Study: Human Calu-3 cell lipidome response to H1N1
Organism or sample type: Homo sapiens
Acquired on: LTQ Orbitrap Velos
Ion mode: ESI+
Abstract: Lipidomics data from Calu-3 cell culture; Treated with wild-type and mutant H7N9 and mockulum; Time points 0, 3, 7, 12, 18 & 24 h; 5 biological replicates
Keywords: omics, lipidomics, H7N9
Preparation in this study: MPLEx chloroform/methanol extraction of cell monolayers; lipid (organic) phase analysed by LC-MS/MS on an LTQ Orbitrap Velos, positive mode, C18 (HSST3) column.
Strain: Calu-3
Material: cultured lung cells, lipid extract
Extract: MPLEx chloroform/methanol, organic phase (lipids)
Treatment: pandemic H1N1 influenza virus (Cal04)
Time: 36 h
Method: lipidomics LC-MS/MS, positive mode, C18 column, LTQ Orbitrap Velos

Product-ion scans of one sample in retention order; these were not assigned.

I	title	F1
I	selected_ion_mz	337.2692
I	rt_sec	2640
91.0530,204
93.0686,450
95.0843,1771
97.0999,565
105.0684,268
107.0841,463
109.0997,1227
111.1153,197
119.0839,352
121.0995,645
123.1152,765
133.0992,610
135.1149,457
137.1305,392
147.1146,493
149.1303,285
161.1300,432
163.1457,296
175.1453,311
245.2230,245
263.2331,576
337.2690,10000
//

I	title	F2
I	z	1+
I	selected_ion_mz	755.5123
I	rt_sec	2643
93.0685,600
95.0843,3481
97.0998,1410
98.9830,1952
107.0844,683
109.0996,1835
119.0853,863
121.0995,1968
123.1154,1606
133.0997,864
135.1150,1820
146.9795,2008
149.1300,1084
151.1470,645
155.0081,10000
161.1312,990
184.0706,5303
245.2232,603
263.2330,1071
337.2679,3608
339.2848,1898
527.4745,1837
//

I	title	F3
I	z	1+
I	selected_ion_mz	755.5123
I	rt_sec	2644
337.2935,3887
339.3878,2159
417.3717,320
419.2322,771
509.4754,340
527.6908,588
555.4460,986
569.4965,942
571.6964,647
583.7253,565
601.5488,1110
644.4086,353
657.5323,365
663.5870,3032
681.5669,4136
695.5619,1826
696.5598,1420
712.5527,362
718.5120,399
719.5201,302
737.5688,10000
738.6193,587
//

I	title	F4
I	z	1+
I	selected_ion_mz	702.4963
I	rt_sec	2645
183.9721,10000
219.1572,312
220.1188,328
306.1888,576
364.3381,405
484.1934,2423
503.3214,651
643.6303,517
683.9991,452
684.8357,559
685.6208,790
//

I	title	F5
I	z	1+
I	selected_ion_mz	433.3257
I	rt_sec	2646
98.9828,10000
149.0211,3464
208.9503,1166
210.9467,1857
//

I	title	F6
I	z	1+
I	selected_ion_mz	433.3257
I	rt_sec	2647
85.1155,852
99.1219,348
141.0892,2347
148.9876,319
208.9399,806
211.0830,1309
275.1529,3616
289.1426,3938
293.2152,749
307.2315,527
319.0323,1207
320.9084,10000
322.8882,8486
415.3515,498
416.3045,595
//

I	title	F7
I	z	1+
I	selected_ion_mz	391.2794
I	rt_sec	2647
113.0778,2810
148.9537,7773
166.9757,1891
261.0267,2064
279.1161,10000
373.2798,551
//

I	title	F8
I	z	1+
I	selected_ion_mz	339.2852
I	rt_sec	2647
93.0687,299
95.0843,1498
97.0637,191
97.0999,1120
107.0841,461
109.0998,1065
111.0790,215
111.1153,523
121.0995,1390
123.1152,446
125.0944,194
135.1149,1243
137.1305,183
139.1099,247
149.1304,668
153.1253,198
163.1461,317
165.1614,150
177.1614,193
247.2385,446
265.2490,572
339.2846,10000
//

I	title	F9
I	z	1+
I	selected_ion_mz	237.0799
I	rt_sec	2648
116.9665,7988
134.9768,1012
195.0332,10000
237.0799,701
//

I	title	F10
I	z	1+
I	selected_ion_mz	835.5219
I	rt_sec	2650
343.2207,760
425.1766,875
475.4561,593
477.4456,656
479.2152,5312
481.1826,640
497.2509,2954
499.2949,1201
524.5510,788
575.7866,1481
593.4502,869
636.4399,1674
747.5366,785
748.5992,10000
752.5177,632
761.2319,716
776.6176,5796
788.9685,717
799.4581,756
814.7203,697
817.4524,5664
818.7148,673
//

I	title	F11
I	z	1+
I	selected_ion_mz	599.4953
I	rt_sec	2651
91.0531,2771
93.0686,5312
95.0843,10000
97.0999,2844
105.0681,1588
107.0841,4282
109.0996,6123
119.0839,2871
121.0994,7354
123.1151,3105
133.0991,3003
135.1148,5005
145.0987,1617
146.9793,1317
147.1146,1790
149.1302,2238
163.1459,1268
177.1609,1367
311.2522,1705
313.2688,6509
339.2856,1987
599.4932,8574
//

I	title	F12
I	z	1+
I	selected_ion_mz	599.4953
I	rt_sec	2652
243.2241,352
265.2484,334
311.2286,2961
313.2839,10000
317.3703,378
319.3234,365
337.3466,728
339.2908,3459
539.5644,336
563.8885,358
581.3259,648
582.5314,741
//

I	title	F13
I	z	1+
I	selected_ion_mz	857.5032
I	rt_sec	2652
184.0707,1361
265.0047,360
283.0150,10000
575.4953,2372
597.4769,453
//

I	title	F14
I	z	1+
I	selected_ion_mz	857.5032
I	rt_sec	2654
282.9212,10000
575.5078,3748
597.4957,4824
615.5964,847
//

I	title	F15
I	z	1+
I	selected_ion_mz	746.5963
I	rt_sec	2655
183.9579,10000
364.2881,720
383.3107,313
390.4246,323
547.4345,773
561.6522,577
605.6415,1029
687.6118,959
703.3556,305
728.5347,781
729.5651,917
//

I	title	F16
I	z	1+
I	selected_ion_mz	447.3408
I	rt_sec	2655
95.0844,955
133.0824,591
149.0212,10000
359.2284,616
368.2444,580
407.7815,1665
//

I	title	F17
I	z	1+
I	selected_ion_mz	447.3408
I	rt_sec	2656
141.0071,5049
161.0457,621
167.0492,1194
201.2595,530
203.0916,829
288.2247,1398
289.1052,9634
301.2488,654
307.1256,10000
307.9129,1526
341.7882,613
383.3246,933
387.1249,2399
388.8355,851
391.2596,1885
411.4061,677
412.2887,1818
420.4299,773
428.3937,507
429.3852,9233
430.9848,6797
439.2372,919
//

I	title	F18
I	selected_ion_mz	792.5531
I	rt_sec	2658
184.0348,10000
436.1960,1838
438.1631,3259
464.3681,2334
480.4617,1187
525.8807,1446
594.4227,1270
607.6761,1528
618.3166,1118
650.5292,1188
656.4044,1336
698.2047,2594
721.3633,2238
732.3275,2033
733.4661,8004
755.7015,1456
756.5560,1774
760.6449,4328
761.6202,1339
765.0919,1162
774.8961,4770
775.8596,2475
//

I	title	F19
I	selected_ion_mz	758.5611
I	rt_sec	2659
183.9842,10000
281.0722,1400
364.2576,468
429.0877,1205
430.2436,388
433.2056,399
503.1571,1991
504.2214,518
508.4281,506
573.5845,3879
617.5635,5654
697.5938,1476
699.6442,1412
726.5481,466
740.5707,7041
741.5939,522
//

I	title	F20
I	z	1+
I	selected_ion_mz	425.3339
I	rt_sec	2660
210.9836,455
219.2432,350
221.0871,544
233.1788,820
255.1095,448
267.2685,475
287.2718,738
313.3167,524
322.3525,427
324.2602,410
325.2448,377
359.3768,343
365.1883,1349
366.6973,522
367.3299,566
369.3582,938
383.2402,747
384.2222,583
389.3614,1068
407.3484,10000
408.4112,2783
//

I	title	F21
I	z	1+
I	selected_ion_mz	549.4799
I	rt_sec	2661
93.0686,464
95.0843,4275
97.0999,1776
99.0790,412
107.0840,559
109.0997,3052
111.0793,361
111.1154,855
121.0995,2683
123.1152,1897
125.0941,472
125.1307,322
135.1149,2173
137.1306,1267
139.1098,634
149.1303,995
219.2075,1190
237.2176,1127
239.2328,1059
265.2487,331
377.3922,479
549.4797,10000
//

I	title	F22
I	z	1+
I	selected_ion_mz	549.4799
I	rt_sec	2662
123.1511,966
135.1570,2268
137.1011,1445
149.1414,1636
151.0787,823
209.0994,2055
211.2370,1626
219.1763,3698
237.1823,8257
239.2683,4328
247.2139,977
265.2762,2511
267.3032,1291
293.2129,981
313.3463,9492
395.4392,2053
475.5594,1624
489.4060,1295
531.3821,10000
532.3528,2553
540.2309,1657
541.2747,745
//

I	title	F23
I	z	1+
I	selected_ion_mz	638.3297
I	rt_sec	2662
184.0706,10000
185.0742,3113
186.0749,1532
526.1757,985
581.2354,315
582.2371,2756
//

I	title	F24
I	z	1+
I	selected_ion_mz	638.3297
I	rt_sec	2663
183.9911,3184
185.0764,1266
186.0501,498
581.4351,2042
582.2538,10000
620.5596,503
621.4720,612
//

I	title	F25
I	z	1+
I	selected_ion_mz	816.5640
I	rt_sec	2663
184.0703,10000
185.0740,513
219.1710,727
220.1744,597
264.2640,1074
379.1995,361
423.2624,444
424.2675,373
461.1990,645
463.2115,677
479.2092,529
481.2230,536
598.3663,316
816.5532,4128
//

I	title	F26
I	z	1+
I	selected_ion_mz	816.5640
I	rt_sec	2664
184.0469,648
416.3766,331
423.3922,341
424.3257,723
461.2238,10000
463.2050,7993
479.1348,773
481.3399,720
597.5642,479
598.4850,999
631.6554,618
654.6921,349
676.2056,345
757.7083,549
798.7319,626
799.6000,1370
//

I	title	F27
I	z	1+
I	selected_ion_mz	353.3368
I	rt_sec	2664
95.0845,3187
97.1000,2703
103.0743,922
109.0997,2759
111.1149,1399
116.9663,3023
123.1152,2690
135.1149,1053
137.1305,1640
139.1100,638
149.1304,961
159.0107,777
167.9614,651
202.0244,877
250.9181,1347
274.9659,940
285.2745,10000
324.8990,671
330.9149,968
//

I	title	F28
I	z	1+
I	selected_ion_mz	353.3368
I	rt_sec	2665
225.1592,312
265.2570,450
279.2766,502
283.3086,674
285.2567,10000
293.1120,694
307.1694,343
309.0897,325
317.2664,750
335.2220,2357
336.3324,573
//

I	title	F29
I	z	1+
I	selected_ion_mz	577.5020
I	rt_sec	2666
93.0686,2900
95.0843,10000
96.0875,2935
97.0999,4702
98.1030,1396
107.0840,2856
108.0873,988
109.0997,5376
110.1030,1729
111.1154,1931
112.1189,740
121.0994,6973
122.1026,2856
123.1151,2820
124.1185,825
135.1148,6177
136.1181,2113
137.1305,1281
149.1302,2693
150.1337,1148
163.1455,999
577.5025,1030
//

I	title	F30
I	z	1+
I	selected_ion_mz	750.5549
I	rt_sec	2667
184.0705,10000
185.0739,490
750.5523,4258
//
